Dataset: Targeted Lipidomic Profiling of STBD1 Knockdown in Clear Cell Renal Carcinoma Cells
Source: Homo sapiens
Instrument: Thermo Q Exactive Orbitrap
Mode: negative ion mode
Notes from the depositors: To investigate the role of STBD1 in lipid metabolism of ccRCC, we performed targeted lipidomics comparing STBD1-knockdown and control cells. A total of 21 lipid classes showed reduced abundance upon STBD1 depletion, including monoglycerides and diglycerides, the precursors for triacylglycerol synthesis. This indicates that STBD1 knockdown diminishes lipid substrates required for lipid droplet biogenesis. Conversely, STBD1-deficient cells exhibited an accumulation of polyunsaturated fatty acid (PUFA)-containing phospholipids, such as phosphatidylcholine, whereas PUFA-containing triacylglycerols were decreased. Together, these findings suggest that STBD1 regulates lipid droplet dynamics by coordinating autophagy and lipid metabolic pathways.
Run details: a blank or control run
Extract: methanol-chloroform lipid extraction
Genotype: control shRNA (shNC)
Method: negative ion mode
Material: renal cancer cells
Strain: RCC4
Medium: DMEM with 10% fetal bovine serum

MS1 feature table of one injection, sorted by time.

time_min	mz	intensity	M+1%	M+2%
10.66	225.9599	1.7e4	-	-
10.66	522.1956	1.1e4	-	-
10.69	994.5983	1.1e5	56	-
10.69	829.6452	9.2e4	39	-
10.69	849.5975	8.4e4	54	21
10.69	1094.5287	6.1e4	69	48
10.69	848.5947	4.5e4	-	-
10.69	1162.5152	3.8e4	63	47
10.69	984.5634	3.6e4	-	-
10.69	1166.5257	3.6e4	-	-
10.69	946.5853	3.5e4	77	-
10.69	923.6477	3.4e4	-	-
10.69	1091.5214	3.1e4	-	-
10.69	335.8912	2.7e4	-	-
10.69	1014.5739	2.7e4	82	-
10.69	1121.5421	2.6e4	-	-
10.69	1088.5116	2.5e4	-	-
10.69	1023.5343	2.2e4	-	-
10.69	897.6334	2.2e4	-	-
10.69	1156.4988	1.9e4	-	-
10.69	299.0023	1.7e4	-	-
10.69	271.1552	1.6e4	-	-
10.69	299.9609	1.5e4	-	-
10.69	277.8768	1.4e4	-	-
10.69	271.0074	1.3e4	-	-
10.72	1026.5417	9.4e4	53	44
10.72	1030.5516	5.6e4	-	-
10.72	1062.5861	5.2e4	53	-
10.72	1053.5579	3.3e4	57	-
10.72	1052.5485	3.0e4	-	-
10.72	1308.5195	2.6e4	-	-
10.72	846.6018	2.4e4	-	-
10.72	908.5557	1.7e4	-	-
10.72	226.9660	1.7e4	-	-
10.72	1302.5026	1.6e4	-	-
10.72	991.6353	1.6e4	-	-
10.72	303.1452	1.5e4	-	-
10.75	678.5290	9.4e4	-	-
10.75	916.5794	4.2e4	-	-
10.75	866.6519	3.7e4	-	-
10.75	888.5748	3.6e4	-	-
10.75	709.4589	2.7e4	-	-
10.75	1130.5719	2.2e4	78	-
10.75	1298.4895	1.6e4	-	-
10.75	474.3100	1.4e4	-	-
10.75	328.1687	1.3e4	-	-
10.75	1150.5483	1.2e4	-	-
10.75	443.3015	1.2e4	-	-
10.77	646.4603	9.0e4	40	-
10.77	644.4627	8.5e4	-	-
10.77	1120.5366	2.1e4	-	-
10.77	327.8593	1.5e4	-	-
10.77	328.9041	1.5e4	-	-
10.77	333.9384	1.5e4	-	-
10.77	240.9285	1.4e4	-	-
10.77	283.2282	1.2e4	-	-
10.77	257.1394	1.2e4	-	-
10.80	786.5274	8.1e4	49	-
10.80	1492.9265	4.8e4	87	-
10.80	854.5156	3.9e4	-	-
10.80	656.8856	3.1e4	-	-
10.80	778.6003	2.7e4	-	-
10.80	396.8913	2.0e4	-	-
10.80	650.8683	1.7e4	-	-
10.83	990.7100	3.8e4	-	-
10.83	254.9263	1.5e4	-	-
10.85	804.6135	6.2e4	48	-
10.85	894.6293	6.1e4	-	-
10.85	767.6081	1.7e4	-	-
10.85	209.0816	1.7e4	-	-
10.88	868.6114	1.0e5	-	-
10.88	820.5477	9.9e4	48	-
10.88	1602.8840	6.2e4	91	-
10.88	474.2863	4.8e4	-	-
10.88	269.1759	2.2e4	-	-
10.88	257.9390	1.9e4	-	-
10.88	299.1866	1.7e4	-	-
10.91	1084.4926	1.0e5	41	23
10.91	938.4885	1.0e5	62	52
10.91	1490.1149	9.6e4	108	52
10.91	942.5007	8.7e4	62	21
10.91	1512.0985	8.4e4	123	-
10.91	636.5573	8.1e4	48	-
10.91	1010.4881	7.2e4	67	-
10.91	221.8422	6.9e4	-	-
10.91	884.6382	5.8e4	54	-
10.91	926.5213	5.3e4	62	-
10.91	1078.4756	4.9e4	53	-
10.91	1003.4703	4.4e4	-	-
10.91	626.5284	4.1e4	-	-
10.91	897.5191	4.0e4	57	-
10.91	1289.8450	3.9e4	-	-
10.91	842.5274	3.7e4	-	-
10.91	864.5095	3.6e4	-	-
10.91	965.5035	3.5e4	-	-
10.91	974.5331	3.5e4	-	-
10.91	378.1536	3.5e4	-	-
10.91	844.4813	3.5e4	-	-
10.91	956.5211	3.4e4	-	-
10.91	248.9863	3.3e4	-	-
10.91	248.7805	3.2e4	-	-
10.91	662.5731	3.1e4	-	-
10.91	1032.4802	3.1e4	-	-
10.91	1649.0783	2.7e4	-	-
10.91	1581.0912	2.7e4	-	-
10.91	1532.1610	2.6e4	-	-
10.91	493.2423	2.4e4	-	-
10.91	1220.4666	2.3e4	-	-
10.91	1214.4504	2.2e4	-	-
10.91	833.7943	2.0e4	-	-
10.91	457.3175	2.0e4	-	-
10.91	362.8756	1.8e4	-	-
10.91	257.8193	1.8e4	-	-
10.91	504.1354	1.8e4	-	-
10.91	954.4700	1.7e4	-	-
10.91	860.4713	1.7e4	-	-
10.91	1139.4459	1.7e4	-	-
10.91	208.0648	1.4e4	-	-
10.91	298.2471	1.1e4	-	-
10.94	743.5541	8.0e4	-	-
10.94	906.5462	8.0e4	53	-
10.94	1006.4763	7.4e4	45	43
10.94	1002.7098	6.9e4	-	-
10.94	1152.4786	5.3e4	65	-
10.94	831.6614	4.9e4	-	-
10.94	828.5220	4.3e4	-	-
10.94	421.2268	3.9e4	-	-
10.94	782.5707	3.9e4	-	-
10.94	740.5613	3.6e4	50	-
10.94	964.4934	3.6e4	-	-
10.94	1146.4616	3.6e4	-	-
10.94	896.5092	3.3e4	-	-
10.94	249.1679	3.0e4	-	-
10.94	807.5545	3.0e4	-	-
10.94	994.5091	2.7e4	-	-
10.94	1142.4499	2.2e4	75	-
10.94	214.1446	2.2e4	-	-
10.94	253.1445	1.8e4	-	-
10.94	281.2489	1.7e4	-	-
10.94	309.2075	1.6e4	-	-
10.94	225.1494	1.4e4	-	-
10.94	223.8393	1.3e4	-	-
10.94	221.0818	1.2e4	-	-
10.94	202.1162	1.2e4	-	-
10.94	325.2024	1.2e4	-	-
10.96	794.5722	7.3e4	-	-
10.96	1074.4625	5.0e4	41	-
10.96	782.5323	4.2e4	54	-
10.96	1467.7951	3.8e4	-	-
10.96	806.6490	3.6e4	-	-
10.96	1071.4570	2.7e4	-	-
10.96	928.4596	2.2e4	-	-
10.96	1042.5211	2.2e4	-	-
10.96	1288.4549	1.4e4	-	-
10.96	328.1688	1.4e4	-	-
10.96	233.9303	1.4e4	-	-
10.96	1210.4385	1.4e4	-	-
10.96	210.0770	1.3e4	-	-
10.99	1399.8049	9.1e4	74	-
10.99	920.6448	7.3e4	40	-
10.99	869.6481	7.2e4	-	-
10.99	967.6368	3.4e4	-	-
10.99	966.6348	2.6e4	-	-
10.99	1033.4938	2.1e4	-	-
10.99	289.1296	1.3e4	-	-
11.02	827.6461	7.3e4	-	-
11.02	805.6476	3.9e4	-	-
11.02	780.5827	1.5e4	-	-
11.02	1105.5616	1.5e4	-	-
11.02	226.9660	1.5e4	-	-
11.05	343.2494	1.1e4	-	-
11.07	675.5605	1.1e5	-	-
11.07	843.6663	5.4e4	49	-
11.07	687.4718	1.8e4	-	-
11.07	299.9610	1.3e4	-	-
11.07	856.6080	1.3e4	-	-
11.10	666.5293	7.6e4	-	-
11.10	754.5721	6.6e4	57	-
11.10	1219.8058	4.5e4	63	-
11.10	693.5469	3.1e4	-	-
11.10	911.6533	1.9e4	-	-
11.10	375.8783	1.4e4	-	-
11.10	648.8546	1.4e4	-	-
11.10	297.2075	1.3e4	-	-
11.10	532.8666	1.2e4	-	-
11.10	429.1511	1.0e4	-	-
11.13	716.5581	4.5e4	58	-
11.13	604.8723	1.5e4	-	-
11.13	634.8899	1.3e4	-	-
11.13	317.8307	1.2e4	-	-
11.13	860.8484	1.1e4	-	-
11.13	248.9659	1.1e4	-	-
11.15	648.4766	5.5e4	-	-
11.15	796.5871	4.9e4	-	-
11.15	820.6102	1.9e4	-	-
11.15	527.8722	1.6e4	-	-
11.15	366.8750	1.5e4	-	-
11.15	508.8769	1.5e4	-	-
11.15	644.8524	1.3e4	-	-
11.15	892.6449	1.3e4	-	-
